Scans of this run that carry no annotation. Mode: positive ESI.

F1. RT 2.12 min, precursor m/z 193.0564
105.0705 47
138.0306 68
150.0277 47
161.0367 97
164.0448 37
170.0310 76
178.0249 50
179.0473 100
182.0564 68
184.0364 84
186.9357 68

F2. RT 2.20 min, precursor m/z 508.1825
115.0403 5
133.0645 5
135.0542 7
145.0526 7
160.0758 8
168.0609 6
177.0544 10
188.0707 28
191.0726 6
202.0837 6
205.0470 5
210.0949 13
212.0713 6
213.0944 5
227.0914 11
234.9626 5
242.1189 98
243.1244 13
251.0686 11
252.0811 15
260.1296 39
261.1241 6
265.0773 9
267.0924 5
269.0782 7
280.1478 7
281.0807 65
283.0197 5
289.0923 5
299.0880 14
301.1337 7
327.1611 6
487.7292 7
488.1782 6
506.1130 7
508.1867 100

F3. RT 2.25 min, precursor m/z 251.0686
98.9772 7
99.0446 9
104.1075 8
115.0534 10
135.1221 8
159.0233 6
159.0816 5
160.0560 6
166.0981 11
168.0460 7
170.9671 11
173.9850 11
177.0072 6
183.0806 4
188.0804 6
202.0996 6
210.9530 7
211.0791 6
219.0133 10
225.0916 6
230.9295 7
233.0540 5
233.1265 14
234.9522 6
235.0901 8
238.0839 18
244.1169 10
245.9672 11
249.0053 7
251.0715 100

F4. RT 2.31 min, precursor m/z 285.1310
146.0562 2
152.9536 5
159.0700 3
162.0723 5
167.0706 3
185.0617 3
187.0679 3
193.0123 4
202.8776 3
213.1349 7
219.0332 5
222.0213 3
229.0816 2
232.9549 4
239.0639 3
243.0581 5
255.0963 3
256.9200 3
259.0470 3
261.0576 2
262.9489 3
262.9789 2
270.9714 3
271.0303 3
280.9921 3
282.0689 6
285.1305 100

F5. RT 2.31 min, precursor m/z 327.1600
125.0567 11
144.9520 11
146.0316 10
158.9823 16
163.1478 13
177.0558 17
181.1065 11
185.1001 10
187.1130 11
199.1920 11
201.0502 13
202.0156 15
210.0533 13
210.9860 10
213.0602 18
225.0547 16
237.0228 12
239.0707 17
241.0517 18
245.0371 16
253.0907 13
256.0728 11
258.0937 16
259.0971 16
271.0910 17
281.1185 13
282.0828 10
285.0916 20
285.1197 11
291.0891 23
291.1162 19
294.1220 12
297.1146 30
298.1160 14
305.0240 10
327.1640 100

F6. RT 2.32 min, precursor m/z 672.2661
121.0669 8
127.0388 7
133.0252 4
138.0908 9
145.0292 20
175.0368 8
175.0739 3
177.0546 100
179.0685 9
183.1010 3
201.0539 4
207.0675 22
219.1012 4
259.0974 3
285.1291 3
321.0880 4
325.1096 13
332.0562 4
347.0752 30
348.0769 4
349.1467 3
351.1106 3
355.1172 4
369.1109 6
387.0471 3
403.0755 4
411.2077 6
474.1713 5
475.1372 4
509.1288 5
535.1661 3
535.1959 4
624.2445 12
654.2583 7
656.2773 4
672.2607 50

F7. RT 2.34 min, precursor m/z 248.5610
98.9764 2
107.0501 3
109.0285 3
127.0276 4
133.9860 3
138.0899 2
141.0547 2
143.0020 5
151.0385 100
151.0939 4
152.0381 5
159.0305 5
161.0111 13
174.9896 2
176.9934 3
177.0417 5
178.0172 4
179.0205 6
187.0080 2
197.0438 2
201.0426 5
203.0239 42
207.0877 3
213.0711 3
219.0541 3
220.9925 3
221.0355 9
228.0298 4
230.0923 6
231.0997 3
231.9915 3
237.0519 25
237.1071 3
237.2641 4
245.0302 9
246.0597 43

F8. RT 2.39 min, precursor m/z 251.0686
85.0253 10
125.0252 10
129.0273 9
135.1173 11
162.0322 9
162.9325 8
170.0398 5
173.0054 8
180.0730 11
181.0537 10
185.0403 8
185.9347 5
188.9945 16
198.9649 7
201.0103 6
203.0373 4
217.9267 7
226.0023 6
229.0803 5
229.9581 10
232.0980 13
233.1703 5
234.9527 26
235.1639 11
238.0359 7
251.0712 100

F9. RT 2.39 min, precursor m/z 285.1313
158.9930 5
161.0069 6
174.0555 9
177.0525 14
181.0472 15
182.9349 7
188.0824 6
217.0467 6
232.0702 6
234.9507 4
235.0973 5
244.0552 9
244.9279 4
252.0693 11
252.9583 7
261.0339 9
261.0689 28
262.9441 6
263.0419 4
265.0344 7
265.0783 6
269.9263 7
283.1172 4
283.1913 3
283.2753 6
285.1330 100

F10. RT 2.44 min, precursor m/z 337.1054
107.0940 11
116.0768 7
116.9891 7
120.0783 8
177.0539 15
189.0450 7
209.0749 7
210.0413 9
212.0343 9
217.1125 6
218.0304 7
231.0465 7
233.0147 6
237.0212 10
239.0320 11
245.0152 6
247.0465 11
248.1341 6
248.9749 6
253.0431 7
258.0938 12
264.0682 9
268.0580 19
269.0865 12
271.0554 7
272.0286 6
276.8840 7
286.0586 10
287.0538 37
288.0340 8
314.9231 7
317.0605 7
319.0726 21
326.0618 9
335.1231 7
337.1063 100

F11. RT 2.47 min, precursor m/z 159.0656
87.0057 4
99.0052 5
106.9924 20
124.9994 29
152.9975 2
159.0667 100

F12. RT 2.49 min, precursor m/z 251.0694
117.0933 8
125.1192 9
127.0424 11
128.0597 10
129.0653 9
145.0524 10
158.9705 7
173.1014 6
180.1008 7
197.0696 7
201.0427 8
203.0648 12
203.1784 8
203.9697 7
207.0706 8
214.9821 10
220.0590 7
229.9937 18
234.9487 5
238.9911 12
244.0162 8
246.0006 10
247.0160 10
251.0707 100

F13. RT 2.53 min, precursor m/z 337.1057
137.0618 7
145.0269 7
146.9828 5
150.0670 6
158.9930 4
177.0391 8
182.9966 4
189.0797 4
190.9835 6
210.8738 5
229.0405 7
232.9423 5
235.0694 5
243.0175 5
248.9357 6
249.0255 6
266.0451 5
270.0471 8
291.0218 6
291.0586 7
291.0783 6
293.0390 6
294.8675 4
294.9119 11
305.0174 5
310.0815 6
312.9299 10
315.0794 7
316.1197 5
317.9409 4
325.9872 7
326.0703 6
327.0566 5
328.2412 4
335.1260 6
337.1066 100

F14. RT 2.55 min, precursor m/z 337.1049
119.0882 9
145.0481 4
158.9966 4
160.0062 2
163.0392 4
165.0685 5
171.0407 5
195.0534 6
201.0501 5
207.0698 11
217.0540 5
219.0202 4
224.0473 5
226.0461 4
229.0821 5
243.0139 4
246.9790 3
263.0543 4
276.0267 6
291.0455 5
293.0727 5
294.9134 4
307.0151 4
308.9051 3
312.9301 5
313.0539 3
316.0384 8
318.1011 8
335.0599 6
337.1052 100

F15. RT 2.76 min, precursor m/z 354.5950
112.9884 6
121.1072 7
137.0629 17
153.0186 46
160.9756 6
173.0640 10
176.0643 7
177.0066 8
177.0583 19
201.0142 7
201.0550 14
205.0675 8
219.0242 8
221.0330 7
237.0268 9
245.0692 6
248.9621 6
251.0195 6
277.0868 12
281.0590 7
291.0364 8
301.0623 9
302.0690 8
303.0878 57
308.1093 10
313.0407 6
323.7269 7
325.0594 21
327.0122 7
329.6844 8
334.0379 7
334.0756 15
337.1181 9
342.9964 6
343.0874 100
344.0897 16

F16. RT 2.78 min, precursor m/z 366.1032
85.0265 10
112.9901 3
124.9920 4
131.0031 4
143.0047 4
145.0235 3
147.0451 5
153.0182 30
161.0154 4
175.0401 4
177.0072 5
177.0552 38
179.0275 5
185.0159 4
189.0059 6
192.0104 3
201.0070 5
203.0219 8
207.0659 17
219.0175 13
237.0301 16
251.0237 5
252.0509 6
261.0327 4
261.0506 4
301.0647 3
303.0865 64
304.0912 13
325.0757 67
326.0797 7
334.0811 80
343.0235 3
343.0879 100
344.0915 7
346.0829 3
359.0457 7

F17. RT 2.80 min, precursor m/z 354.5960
98.9715 10
111.1093 15
112.9901 11
147.0431 14
151.0404 11
153.0206 62
161.0140 22
162.0285 16
177.0549 49
179.0382 10
180.0220 10
189.0268 14
201.0546 32
203.0234 16
218.9523 10
219.0182 13
229.0806 10
234.9796 12
237.0328 33
244.0455 13
252.0469 15
261.0526 20
262.0334 13
266.9987 11
270.0090 12
277.0901 11
293.0288 12
303.0852 72
304.0922 13
314.0384 12
324.9973 12
325.0752 44
328.0958 13
334.0857 67
343.0851 100
353.0505 11

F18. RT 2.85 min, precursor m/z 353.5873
116.0689 20
137.0597 18
143.0061 16
149.0140 18
157.1715 19
158.9953 17
159.0753 28
167.0687 55
176.9865 16
177.0534 23
179.0120 30
179.0313 18
189.0714 16
198.0662 21
201.0578 18
219.0250 16
225.0507 16
234.0713 17
234.9916 16
237.0338 21
237.0736 21
249.0006 18
249.1111 22
252.0396 18
273.0351 17
276.9411 23
286.0436 27
301.0741 100
302.0775 18
302.6738 23
303.0795 16
320.0959 33
331.0419 38
343.0794 20
348.0986 18
349.0606 27

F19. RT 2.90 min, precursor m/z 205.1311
109.1041 5
121.0201 5
131.9731 9
148.1200 6
157.0322 5
158.0088 5
173.0536 8
175.0354 10
178.1219 12
182.0525 6
189.1273 5
189.9505 8
190.0655 7
200.9936 5
205.1344 100

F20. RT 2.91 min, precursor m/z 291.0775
139.9968 11
140.0592 11
147.0332 13
154.0306 11
158.0107 41
160.0447 11
163.0412 16
176.0615 10
177.0595 16
186.0076 29
189.0691 12
191.0845 11
193.0704 10
199.1606 11
204.0069 30
205.0595 21
211.0721 11
215.0317 13
222.0309 100
223.0758 11
225.9887 17
227.0228 12
228.0400 12
229.0897 19
230.0928 10
233.0340 12
234.0435 16
234.0717 26
250.1178 12
251.0704 79
256.0595 13
261.0490 20
264.0810 10
265.0905 11
269.0810 23
270.0958 15

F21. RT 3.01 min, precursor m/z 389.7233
80.0569 5
130.0722 7
131.0418 5
138.1302 7
145.0478 9
159.0917 7
174.9047 6
175.0449 5
179.0654 6
189.0941 5
208.1052 5
213.0526 6
219.0164 9
226.0677 6
236.1497 6
239.1340 6
254.1577 5
257.1510 9
272.9344 5
282.0829 6
291.6910 8
298.0463 6
298.1619 13
303.0868 7
307.9012 5
323.0837 6
326.0969 6
329.1952 8
340.2062 13
349.1583 6
352.8673 5
354.2046 21
375.7251 24
376.2281 6
380.6580 6
389.7223 100

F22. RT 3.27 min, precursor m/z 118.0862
91.0546 8
118.0876 100

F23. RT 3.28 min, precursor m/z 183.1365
95.0133 6
96.9943 6
111.9796 8
113.9279 4
113.9609 9
131.9704 16
131.9996 6
132.9635 4
135.9409 4
141.9574 38
142.9793 12
147.0451 6
155.0847 18
156.0577 8
158.0668 7
159.0351 10
159.9678 37
161.0350 6
161.9522 5
170.0395 23
170.1428 10
172.9725 6
176.9814 11
177.0096 6
177.9809 10
178.9911 9
179.1142 19
183.1348 100

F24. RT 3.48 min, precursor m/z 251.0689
83.0116 8
83.0861 5
105.0343 33
125.0603 7
129.0004 7
133.9686 7
135.0858 5
136.8731 3
149.0852 9
161.0283 4
166.0518 6
171.0016 6
173.0971 7
178.9975 6
180.9200 3
201.0547 5
205.1216 5
208.9330 5
215.1068 5
216.8955 4
216.9423 5
217.0163 3
229.0803 6
230.0179 5
232.8158 8
233.1212 7
234.9435 6
238.0632 4
251.0714 100

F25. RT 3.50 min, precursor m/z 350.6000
137.0611 7
142.9969 4
158.9968 7
161.0087 4
176.0646 4
177.0054 4
179.0242 4
185.0102 4
201.0504 3
203.0236 12
209.0490 3
221.0342 12
230.0492 3
233.0565 4
234.0654 5
251.0475 3
263.0539 7
265.0878 7
272.0623 20
278.0657 4
281.0727 17
282.0781 10
287.0652 10
290.0729 5
294.0849 4
305.0871 4
315.0453 6
315.0812 100
316.0968 4
321.0865 5
323.0542 4
324.0873 7
325.1059 24
326.1116 7
330.0883 10
339.0551 4

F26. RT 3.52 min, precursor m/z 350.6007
142.9930 7
158.9974 8
161.0146 8
171.0001 6
177.0083 9
201.0456 7
203.0233 9
205.0651 7
224.0496 5
237.0279 7
237.0820 8
261.0695 6
263.0569 9
265.0871 5
270.0797 6
272.0606 34
281.0710 39
287.0646 11
293.0784 13
305.0518 11
305.3104 5
305.9107 6
306.0790 9
307.0883 8
311.0551 5
315.0383 6
315.0804 100
316.0823 10
321.0857 9
324.0866 18
325.1067 32
336.1025 9
337.1016 11
340.0677 6
341.0735 9
349.0582 7

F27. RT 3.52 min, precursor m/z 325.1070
109.0662 33
134.0301 17
137.0610 16
161.0996 18
165.0689 16
178.0704 14
191.9343 17
199.0778 18
200.0856 16
201.0464 14
205.0690 14
211.0755 17
213.0625 16
217.0709 16
222.0681 27
231.2232 23
233.0594 49
237.0996 19
238.0968 16
239.0030 16
239.0709 42
250.0627 22
265.0809 22
271.0985 35
272.0052 14
279.0866 16
284.0897 17
285.1180 26
293.0761 41
297.1159 60
303.0637 19
303.0858 17
307.1006 24
308.0686 16
314.9746 20
325.1028 100

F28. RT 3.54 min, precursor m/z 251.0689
95.0846 8
101.0127 7
121.0633 5
123.0387 15
127.0409 10
133.9699 8
134.9665 7
137.0482 5
151.1103 6
162.9372 9
177.0041 8
179.0630 6
189.0987 12
191.0159 8
200.0973 9
215.0223 9
216.7730 6
216.9730 6
219.0172 16
223.1029 5
226.0036 10
227.1502 6
228.9426 4
228.9845 7
229.0844 5
230.1249 9
232.9306 6
233.9791 9
234.9339 9
238.0774 19
239.9471 8
247.0588 13
248.0701 7
251.0656 100

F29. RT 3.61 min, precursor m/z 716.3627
119.0508 4
149.0624 5
177.0561 5
185.0933 11
195.1090 4
207.0330 5
212.1344 4
217.1732 4
226.1216 5
236.1032 6
249.1381 6
254.1097 7
259.0908 6
272.1323 8
281.1474 6
312.1589 5
345.9746 4
351.1626 7
351.2006 6
356.1220 7
369.1776 10
370.1264 5
384.0224 5
454.2502 8
455.2752 7
459.1481 6
464.2546 5
482.2607 9
507.1492 4
541.3132 5
595.5831 5
628.7570 4
629.3265 4
684.6782 4
698.3312 8
716.3663 100

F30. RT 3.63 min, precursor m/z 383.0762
81.0322 3
105.0329 100
107.0433 3
122.0334 3
137.0561 4
155.0039 4
158.9874 3
159.1210 4
165.0576 3
175.1425 4
179.0679 3
201.0569 5
207.0642 5
221.0862 3
225.0341 3
249.0385 5
251.0686 5
261.0417 4
278.1186 3
289.0780 3
313.0695 4
314.0964 4
314.1466 10
345.2282 3
354.9693 3
360.2473 4
365.0388 3
369.0862 3
369.9415 3
377.1110 3
379.0749 10
380.0768 3
380.9806 3
381.1538 4
381.3244 3
383.0803 57

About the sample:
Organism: Citrus sinensis
Instrument: maXis 4G
Preparation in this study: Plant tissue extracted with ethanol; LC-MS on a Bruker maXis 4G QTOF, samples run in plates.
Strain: Parson Brown
Genotype: rootstock: Sour Orange
Hlb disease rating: 3.5
Health: Sick
Material: Budwood
Data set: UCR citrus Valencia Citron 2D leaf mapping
